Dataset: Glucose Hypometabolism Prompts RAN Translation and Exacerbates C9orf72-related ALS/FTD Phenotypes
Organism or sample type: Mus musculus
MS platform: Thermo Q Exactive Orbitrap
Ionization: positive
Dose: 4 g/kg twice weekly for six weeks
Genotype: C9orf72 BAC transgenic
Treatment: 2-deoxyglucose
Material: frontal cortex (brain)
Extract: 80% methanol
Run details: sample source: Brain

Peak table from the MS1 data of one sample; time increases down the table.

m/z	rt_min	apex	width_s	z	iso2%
252.158	5.24	4.9e4	36	-	-
294.099	5.26	3.2e5	21	-	-
234.076	5.26	3.1e5	18	-	-
289.700	5.26	2.0e5	19	-	-
580.855	5.26	1.7e5	23	2	-
187.123	5.26	1.6e5	23	-	-
531.298	5.26	1.4e5	26	-	-
144.174	5.26	1.2e5	21	-	-
467.292	5.26	9.6e4	44	-	-
435.261	5.26	9.5e4	18	-	-
396.256	5.26	9.0e4	17	-	-
293.103	5.26	9.0e4	22	-	-
654.881	5.26	8.7e4	29	-	-
250.051	5.26	8.2e4	13	-	-
186.148	5.26	7.3e4	70	-	-
865.500	5.26	7.3e4	29	2	-
230.139	5.26	7.0e4	28	-	-
160.061	5.26	6.7e4	24	-	-
675.913	5.26	6.5e4	16	-	-
186.185	5.26	6.5e4	50	-	-
849.018	5.26	6.5e4	21	-	-
373.745	5.26	6.1e4	27	-	-
612.822	5.26	5.1e4	16	-	-
312.110	5.28	2.8e5	22	-	-
268.127	5.28	2.2e5	18	-	-
535.834	5.28	2.1e5	23	-	-
587.331	5.28	1.9e5	22	2	-
598.850	5.28	1.3e5	16	-	-
623.866	5.28	1.3e5	21	-	-
325.720	5.28	1.2e5	17	-	-
418.271	5.28	8.1e4	32	-	-
224.185	5.28	6.6e4	116	-	-
721.426	5.28	6.5e4	22	-	-
96.063	5.28	6.4e4	84	-	-
253.179	5.28	5.5e4	168	-	-
330.201	5.28	5.3e4	14	-	-
73.028	5.28	5.3e4	11	-	-
198.168	5.28	5.1e4	184	-	-
193.133	5.28	4.5e4	7	-	-
419.247	5.30	4.7e5	22	-	-
